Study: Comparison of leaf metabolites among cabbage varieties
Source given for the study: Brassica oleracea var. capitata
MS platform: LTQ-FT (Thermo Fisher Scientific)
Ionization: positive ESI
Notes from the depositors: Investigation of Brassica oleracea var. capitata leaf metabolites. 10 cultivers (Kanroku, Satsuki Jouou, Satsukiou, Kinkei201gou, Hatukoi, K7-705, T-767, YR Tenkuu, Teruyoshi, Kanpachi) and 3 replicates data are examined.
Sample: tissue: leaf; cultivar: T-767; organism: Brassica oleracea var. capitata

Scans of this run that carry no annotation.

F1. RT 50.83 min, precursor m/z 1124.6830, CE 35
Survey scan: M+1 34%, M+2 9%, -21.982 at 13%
{995.5686, 8} | {1038.6692, 4} | {1065.8617, 36} | {1066.6973, 100} | {1096.7134, 4} | {1105.8167, 6} | {1106.6831, 26}

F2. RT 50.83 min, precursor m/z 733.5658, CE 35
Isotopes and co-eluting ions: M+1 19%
{453.2678, 4} | {454.7952, 5} | {520.3298, 10} | {521.3552, 12} | {553.4678, 12} | {570.0505, 4} | {570.8741, 17} | {571.4948, 100} | {619.5373, 4} | {715.4194, 14}

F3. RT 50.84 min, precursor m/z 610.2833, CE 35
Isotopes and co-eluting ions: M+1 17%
{195.1135, 14} | {236.1249, 6} | {365.2585, 12} | {366.2372, 5} | {368.1673, 12} | {397.2829, 89} | {398.2746, 35} | {436.2092, 13} | {437.2097, 4} | {448.2089, 100} | {449.2873, 31} | {577.2637, 20} | {578.2501, 11} | {592.3534, 4}

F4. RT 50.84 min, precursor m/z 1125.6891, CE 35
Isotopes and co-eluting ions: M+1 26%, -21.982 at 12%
{996.6655, 6} | {1066.5671, 22} | {1067.6155, 100} | {1097.7222, 4} | {1106.8667, 5} | {1107.6760, 30}

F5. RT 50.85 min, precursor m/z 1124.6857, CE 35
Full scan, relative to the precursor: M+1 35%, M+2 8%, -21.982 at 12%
{994.5630, 4} | {995.7406, 7} | {1038.7507, 3} | {1065.6749, 37} | {1066.6387, 100} | {1096.6411, 4} | {1105.7672, 10} | {1106.6506, 21}

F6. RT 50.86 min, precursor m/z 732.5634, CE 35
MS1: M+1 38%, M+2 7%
{453.4512, 5} | {454.3822, 6} | {519.3294, 7} | {520.3715, 19} | {552.3557, 11} | {570.4316, 100} | {714.5075, 4}

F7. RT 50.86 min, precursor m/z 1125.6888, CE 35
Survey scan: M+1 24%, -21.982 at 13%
{995.5983, 4} | {996.6696, 9} | {1039.6938, 4} | {1065.9598, 9} | {1066.6649, 48} | {1067.6016, 100} | {1097.6694, 3} | {1106.6296, 12} | {1107.6678, 25}

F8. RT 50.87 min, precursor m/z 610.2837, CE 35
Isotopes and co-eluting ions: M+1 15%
{195.2103, 14} | {236.2546, 8} | {365.2249, 11} | {366.2062, 4} | {368.2432, 9} | {397.2668, 100} | {398.2711, 23} | {436.1434, 14} | {448.2086, 98} | {449.2314, 23} | {577.2925, 24} | {578.2393, 8} | {591.2719, 3} | {592.2891, 4}

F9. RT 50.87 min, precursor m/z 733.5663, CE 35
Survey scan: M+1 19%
{454.2444, 5} | {455.3965, 9} | {520.4661, 18} | {521.4001, 22} | {535.5864, 4} | {552.1183, 9} | {553.4340, 5} | {570.6495, 22} | {571.4767, 100} | {612.3851, 4} | {621.4583, 11} | {645.3722, 10} | {715.5146, 9} | {716.3155, 7}

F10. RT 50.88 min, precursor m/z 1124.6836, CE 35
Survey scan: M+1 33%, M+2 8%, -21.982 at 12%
{994.5796, 9} | {995.7197, 6} | {1037.6346, 4} | {1038.6816, 4} | {1065.6698, 98} | {1066.6604, 100} | {1095.5867, 4} | {1096.7089, 4} | {1105.6842, 22} | {1106.6498, 25}

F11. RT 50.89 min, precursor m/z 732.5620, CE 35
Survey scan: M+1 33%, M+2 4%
{453.1811, 8} | {454.3822, 6} | {519.2255, 8} | {520.3604, 17} | {552.5755, 8} | {570.4744, 100} | {714.4747, 3}

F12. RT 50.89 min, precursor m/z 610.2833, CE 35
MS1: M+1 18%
{195.0853, 15} | {236.1571, 8} | {365.2890, 13} | {366.2871, 5} | {368.2153, 9} | {397.1921, 91} | {398.2338, 27} | {434.3110, 4} | {436.1243, 15} | {448.2356, 100} | {449.1859, 29} | {577.3071, 22} | {578.3496, 10} | {591.2714, 4}

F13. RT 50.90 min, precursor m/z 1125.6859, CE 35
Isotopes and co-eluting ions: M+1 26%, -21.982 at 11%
{995.6130, 4} | {996.6174, 7} | {1039.7469, 3} | {1066.5322, 45} | {1067.5886, 100} | {1097.8169, 4} | {1106.7559, 10} | {1107.6985, 24}

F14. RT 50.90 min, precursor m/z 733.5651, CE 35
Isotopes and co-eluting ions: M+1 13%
{421.3335, 5} | {454.2520, 10} | {455.2947, 9} | {519.3364, 9} | {520.3491, 21} | {521.4517, 31} | {530.6735, 6} | {553.6276, 24} | {570.2560, 9} | {571.4448, 100} | {608.2489, 7} | {621.5463, 12} | {635.1884, 6} | {715.5251, 21}

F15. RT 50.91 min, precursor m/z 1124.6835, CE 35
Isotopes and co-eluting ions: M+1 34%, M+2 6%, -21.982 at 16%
{994.5491, 7} | {995.6516, 7} | {1038.7012, 4} | {1065.6278, 76} | {1066.6254, 100} | {1105.6284, 17} | {1106.6353, 23}

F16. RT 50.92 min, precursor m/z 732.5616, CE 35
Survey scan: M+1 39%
{453.3375, 11} | {454.3572, 15} | {519.1769, 13} | {520.3569, 32} | {552.5665, 10} | {570.4698, 100} | {714.4379, 6}

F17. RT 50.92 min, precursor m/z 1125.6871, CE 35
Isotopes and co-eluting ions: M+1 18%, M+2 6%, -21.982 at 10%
{995.6309, 6} | {996.7009, 7} | {1039.6604, 4} | {1066.6108, 94} | {1067.6411, 100} | {1096.6224, 3} | {1097.7605, 4} | {1106.6418, 19} | {1107.6970, 27}

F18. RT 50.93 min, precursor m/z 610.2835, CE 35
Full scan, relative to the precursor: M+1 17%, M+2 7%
{195.0680, 15} | {236.1921, 8} | {365.2509, 13} | {366.2726, 6} | {368.2269, 10} | {397.2755, 95} | {398.2573, 34} | {436.1806, 14} | {437.2979, 5} | {448.2388, 100} | {449.2322, 34} | {577.2679, 23} | {578.4030, 11} | {592.2723, 5}

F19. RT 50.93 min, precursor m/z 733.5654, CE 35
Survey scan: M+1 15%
{453.4575, 9} | {454.3568, 17} | {520.3785, 34} | {521.2821, 34} | {541.4871, 6} | {552.6026, 6} | {553.4531, 10} | {570.3962, 28} | {571.4577, 100} | {621.4444, 5} | {643.9022, 9} | {657.2907, 5} | {715.2193, 25} | {716.4662, 12}

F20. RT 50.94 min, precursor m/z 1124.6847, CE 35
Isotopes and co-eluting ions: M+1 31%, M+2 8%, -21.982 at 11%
{994.6123, 5} | {995.5746, 6} | {1038.7028, 4} | {1065.6077, 60} | {1066.6157, 100} | {1096.6769, 4} | {1105.6528, 14} | {1106.6372, 25}

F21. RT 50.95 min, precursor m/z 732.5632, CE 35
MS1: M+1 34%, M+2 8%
{453.2877, 14} | {454.2274, 14} | {519.3608, 11} | {520.3659, 20} | {521.3554, 5} | {552.4797, 9} | {570.4778, 100} | {714.3989, 10} | {715.3770, 3}

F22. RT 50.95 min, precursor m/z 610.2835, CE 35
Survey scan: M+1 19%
{195.0645, 14} | {236.2473, 8} | {365.2466, 11} | {366.3475, 4} | {368.1710, 11} | {397.2239, 95} | {398.2253, 23} | {436.1530, 13} | {448.2135, 100} | {449.2132, 26} | {577.3170, 21} | {578.2903, 8} | {592.2911, 4}

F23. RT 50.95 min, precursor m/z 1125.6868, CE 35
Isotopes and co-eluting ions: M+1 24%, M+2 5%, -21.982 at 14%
{995.6135, 6} | {996.6589, 7} | {1039.6191, 4} | {1066.5654, 73} | {1067.5935, 100} | {1097.7712, 3} | {1106.6292, 16} | {1107.7043, 27}

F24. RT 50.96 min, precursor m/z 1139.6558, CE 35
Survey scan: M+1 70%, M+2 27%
{1010.6387, 5} | {1081.5872, 100} | {1121.5864, 39}

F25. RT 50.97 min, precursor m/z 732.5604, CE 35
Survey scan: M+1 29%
{453.2809, 17} | {454.2806, 24} | {519.2682, 15} | {520.3153, 34} | {533.8009, 3} | {552.6496, 9} | {570.4029, 100} | {611.1445, 5} | {714.5826, 11}

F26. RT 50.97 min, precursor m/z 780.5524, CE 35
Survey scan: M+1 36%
{266.1696, 66} | {431.8101, 51} | {439.9418, 52} | {461.4425, 58} | {500.5865, 71} | {502.1855, 100} | {506.1803, 60} | {520.3605, 88} | {527.3913, 87} | {528.5999, 53} | {549.2951, 57} | {572.5071, 58} | {668.4357, 50} | {744.4606, 61}

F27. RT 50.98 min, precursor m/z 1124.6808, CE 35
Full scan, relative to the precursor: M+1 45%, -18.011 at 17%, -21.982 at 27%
{994.7083, 5} | {995.6569, 6} | {1037.8115, 3} | {1038.6917, 4} | {1065.6702, 54} | {1066.6200, 100} | {1096.6868, 4} | {1105.8386, 17} | {1106.6631, 21}

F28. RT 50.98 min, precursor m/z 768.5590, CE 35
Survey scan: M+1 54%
{491.3735, 35} | {519.2708, 30} | {540.2686, 9} | {558.6354, 9} | {559.4960, 14} | {571.5026, 38} | {589.4952, 100} | {655.3980, 65} | {656.4861, 45} | {670.5132, 16} | {732.8527, 10} | {750.4990, 27} | {751.5157, 15} | {758.7393, 13}

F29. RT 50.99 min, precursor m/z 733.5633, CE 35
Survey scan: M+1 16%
{361.3984, 10} | {455.3226, 31} | {507.1999, 10} | {520.0133, 29} | {521.4308, 41} | {535.5776, 9} | {553.4321, 21} | {570.7484, 69} | {571.4116, 100} | {612.1342, 27} | {621.4837, 32} | {649.4091, 9} | {658.9871, 10} | {715.6683, 19}

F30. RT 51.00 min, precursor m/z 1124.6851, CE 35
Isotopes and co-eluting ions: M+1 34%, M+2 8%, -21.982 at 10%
{994.5735, 7} | {995.6887, 7} | {1037.7742, 4} | {1038.6792, 3} | {1065.6821, 95} | {1066.6508, 100} | {1095.6335, 4} | {1096.6899, 4} | {1105.6858, 20} | {1106.6809, 25}

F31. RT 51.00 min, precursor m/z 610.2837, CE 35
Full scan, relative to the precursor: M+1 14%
{195.1017, 15} | {224.1860, 3} | {236.1166, 7} | {365.2107, 12} | {366.2151, 5} | {368.1864, 9} | {397.2726, 99} | {398.3581, 24} | {436.0909, 15} | {448.2129, 100} | {449.2148, 22} | {577.2079, 22} | {578.3243, 9} | {592.2481, 4}

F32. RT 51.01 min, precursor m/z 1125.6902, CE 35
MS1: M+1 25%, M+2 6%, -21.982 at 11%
{995.6194, 3} | {996.6851, 9} | {1039.7078, 4} | {1065.6619, 4} | {1066.8252, 67} | {1067.6655, 100} | {1097.7805, 5} | {1106.7289, 9} | {1107.7194, 30}

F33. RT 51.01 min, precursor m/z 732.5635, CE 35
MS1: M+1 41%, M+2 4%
{453.2740, 17} | {454.3018, 33} | {519.3262, 14} | {520.3801, 27} | {521.3458, 4} | {547.3631, 3} | {552.4293, 16} | {570.4545, 100} | {714.3027, 8} | {715.0871, 8}

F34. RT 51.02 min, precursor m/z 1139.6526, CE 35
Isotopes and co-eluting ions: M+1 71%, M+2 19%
{1010.5316, 5} | {1081.5519, 100} | {1121.5933, 42}

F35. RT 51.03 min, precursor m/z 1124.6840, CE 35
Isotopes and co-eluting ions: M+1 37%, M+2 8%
{994.5981, 4} | {995.5964, 7} | {1038.6914, 4} | {1065.6217, 54} | {1066.6101, 100} | {1096.6257, 4} | {1105.6638, 10} | {1106.6465, 25}

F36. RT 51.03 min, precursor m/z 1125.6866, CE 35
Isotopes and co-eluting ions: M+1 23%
{995.6163, 4} | {996.6221, 7} | {1039.7163, 5} | {1066.5865, 71} | {1067.6182, 100} | {1097.7565, 4} | {1106.7697, 16} | {1107.7195, 23}

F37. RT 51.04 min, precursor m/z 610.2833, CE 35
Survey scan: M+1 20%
{195.1445, 13} | {236.1167, 6} | {365.2441, 12} | {366.3281, 5} | {368.2498, 9} | {397.2467, 87} | {398.3597, 24} | {436.1037, 14} | {437.1818, 3} | {448.1962, 100} | {449.2661, 22} | {577.2788, 21} | {578.2681, 8} | {592.2845, 3}

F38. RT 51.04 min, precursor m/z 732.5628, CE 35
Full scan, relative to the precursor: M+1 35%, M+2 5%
{453.3088, 32} | {454.3450, 30} | {501.3418, 4} | {519.4036, 20} | {520.4343, 30} | {552.5632, 13} | {570.4510, 100} | {588.5402, 9} | {593.1474, 7} | {622.4261, 10} | {645.9998, 4} | {647.9278, 8} | {705.3935, 4} | {714.4424, 8}

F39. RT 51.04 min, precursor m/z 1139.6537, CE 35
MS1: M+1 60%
{1010.5649, 4} | {1081.6377, 100} | {1111.4895, 3} | {1121.5812, 38}

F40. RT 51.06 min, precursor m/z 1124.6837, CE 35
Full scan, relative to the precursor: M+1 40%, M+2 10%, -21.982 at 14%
{994.5579, 8} | {995.6111, 8} | {1037.6757, 3} | {1038.7227, 4} | {1065.6287, 99} | {1066.6229, 100} | {1096.6482, 3} | {1105.6913, 24} | {1106.6517, 25}

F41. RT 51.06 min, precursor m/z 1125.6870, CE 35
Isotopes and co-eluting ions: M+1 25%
{995.6011, 6} | {996.6432, 5} | {1038.8197, 4} | {1066.6135, 100} | {1067.6201, 73} | {1096.6417, 3} | {1106.6642, 22} | {1107.6432, 20}

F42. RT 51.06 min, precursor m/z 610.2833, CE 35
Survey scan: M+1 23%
{195.0682, 15} | {236.1464, 6} | {365.2642, 11} | {366.2366, 5} | {368.2524, 10} | {397.2065, 97} | {398.2726, 23} | {436.2168, 13} | {448.2446, 100} | {449.2681, 24} | {577.3008, 22} | {578.3373, 9} | {592.2108, 4}

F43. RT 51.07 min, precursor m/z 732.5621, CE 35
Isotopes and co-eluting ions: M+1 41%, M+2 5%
{453.1779, 23} | {454.3286, 33} | {497.5350, 3} | {519.3631, 14} | {520.3458, 21} | {524.2833, 3} | {552.5842, 12} | {570.4427, 100} | {622.2148, 5} | {634.5779, 3} | {658.3433, 5} | {712.0561, 5} | {714.4582, 10} | {715.4131, 5}

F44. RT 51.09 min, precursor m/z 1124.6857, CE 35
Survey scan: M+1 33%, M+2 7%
{994.5984, 8} | {995.6786, 7} | {1037.5917, 4} | {1038.6218, 4} | {1065.7166, 100} | {1066.6431, 93} | {1095.6484, 4} | {1096.7235, 4} | {1105.6343, 22} | {1106.6040, 24}

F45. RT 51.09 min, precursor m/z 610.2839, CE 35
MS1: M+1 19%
{195.1149, 13} | {236.2115, 8} | {365.1903, 11} | {366.2114, 4} | {368.1967, 10} | {397.2935, 93} | {398.3884, 25} | {436.1252, 14} | {448.2578, 100} | {449.3352, 26} | {577.2834, 24} | {578.2665, 8} | {592.2705, 4}

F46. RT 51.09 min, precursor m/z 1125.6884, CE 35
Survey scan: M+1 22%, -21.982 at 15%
{995.6434, 6} | {996.6127, 7} | {1038.6508, 4} | {1066.0457, 18} | {1066.7714, 100} | {1067.6726, 81} | {1096.6274, 4} | {1106.6233, 23} | {1107.6697, 24}

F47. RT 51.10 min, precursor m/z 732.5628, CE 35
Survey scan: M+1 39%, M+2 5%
{261.2974, 4} | {453.2031, 14} | {454.2517, 15} | {519.2223, 5} | {520.3179, 7} | {552.3934, 8} | {570.3593, 100} | {614.7784, 4} | {620.2905, 4} | {674.6339, 5} | {715.1710, 7}

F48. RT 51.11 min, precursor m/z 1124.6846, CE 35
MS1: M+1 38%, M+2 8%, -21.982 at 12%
{994.6039, 6} | {995.6864, 7} | {1038.6697, 3} | {1065.7029, 79} | {1066.6388, 100} | {1095.6359, 3} | {1096.6067, 4} | {1105.6461, 16} | {1106.6012, 27}

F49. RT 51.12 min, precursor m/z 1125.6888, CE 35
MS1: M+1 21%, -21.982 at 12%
{995.6509, 6} | {996.7207, 6} | {1039.6681, 4} | {1066.6364, 100} | {1067.6221, 86} | {1097.6395, 4} | {1106.6227, 21} | {1107.7035, 23}

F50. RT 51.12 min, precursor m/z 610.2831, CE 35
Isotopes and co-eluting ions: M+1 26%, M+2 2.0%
{195.0707, 14} | {236.1722, 6} | {365.2264, 12} | {366.2206, 4} | {368.2313, 10} | {397.2303, 98} | {398.2527, 28} | {434.2174, 4} | {436.0422, 16} | {448.2667, 100} | {449.2629, 25} | {577.2797, 22} | {578.4103, 9} | {592.2635, 5}

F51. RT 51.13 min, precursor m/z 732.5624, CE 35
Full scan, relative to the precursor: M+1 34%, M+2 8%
{453.1725, 16} | {454.2670, 12} | {519.5657, 4} | {520.2529, 7} | {552.4777, 12} | {570.3708, 100} | {593.3505, 5} | {611.0333, 4} | {612.4777, 3} | {622.3851, 9} | {696.4970, 5} | {714.4529, 7}

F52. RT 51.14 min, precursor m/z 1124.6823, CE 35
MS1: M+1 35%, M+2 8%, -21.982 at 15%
{994.5522, 7} | {995.5673, 5} | {1037.6802, 3} | {1038.6525, 4} | {1065.6470, 77} | {1066.6221, 100} | {1095.8212, 4} | {1096.7437, 3} | {1105.7559, 23} | {1106.6716, 20}

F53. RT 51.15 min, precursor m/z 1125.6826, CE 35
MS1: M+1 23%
{995.6669, 7} | {996.6245, 5} | {1038.7335, 3} | {1039.6353, 3} | {1065.9193, 10} | {1066.6964, 100} | {1067.6482, 75} | {1096.7438, 3} | {1106.6399, 22} | {1107.6853, 22}

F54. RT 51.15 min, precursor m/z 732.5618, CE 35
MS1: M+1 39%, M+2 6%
{519.2639, 4} | {520.3174, 5} | {552.2462, 9} | {570.4257, 100} | {714.3692, 4} | {715.3458, 5}

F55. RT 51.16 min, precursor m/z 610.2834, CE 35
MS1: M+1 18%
{195.1154, 15} | {236.1542, 8} | {365.1985, 12} | {366.1827, 5} | {368.1854, 11} | {369.2945, 3} | {397.2863, 97} | {398.3663, 30} | {436.1547, 12} | {437.1854, 4} | {448.2491, 100} | {449.2441, 29} | {577.3256, 19} | {578.2850, 9}

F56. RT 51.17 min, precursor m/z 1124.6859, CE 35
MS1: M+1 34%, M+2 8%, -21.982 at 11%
{994.7609, 5} | {995.6855, 6} | {1038.6796, 4} | {1065.7192, 62} | {1066.6451, 100} | {1096.6482, 4} | {1105.6394, 13} | {1106.6306, 26}

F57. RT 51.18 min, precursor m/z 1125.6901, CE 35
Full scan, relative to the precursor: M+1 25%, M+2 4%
{995.7839, 5} | {996.6619, 6} | {1038.6453, 4} | {1039.6594, 5} | {1066.5753, 90} | {1067.6031, 100} | {1097.6886, 4} | {1106.7271, 16} | {1107.6782, 25}

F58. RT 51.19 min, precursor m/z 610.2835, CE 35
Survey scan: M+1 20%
{195.1429, 16} | {236.1639, 8} | {365.1796, 12} | {366.2762, 5} | {368.1844, 10} | {397.2600, 99} | {398.3433, 29} | {434.3089, 3} | {436.1214, 16} | {448.2309, 100} | {449.2278, 27} | {577.2150, 21} | {578.3196, 10} | {592.2928, 4}

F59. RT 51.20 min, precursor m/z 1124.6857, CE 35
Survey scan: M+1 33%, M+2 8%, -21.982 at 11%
{994.6011, 7} | {995.7014, 7} | {1037.6757, 3} | {1038.6555, 4} | {1065.6195, 89} | {1066.6221, 100} | {1095.6553, 3} | {1096.6281, 3} | {1105.6925, 21} | {1106.6470, 24}

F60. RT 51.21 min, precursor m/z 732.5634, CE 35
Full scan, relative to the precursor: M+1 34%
{552.3922, 12} | {570.3317, 100} | {612.2405, 4}
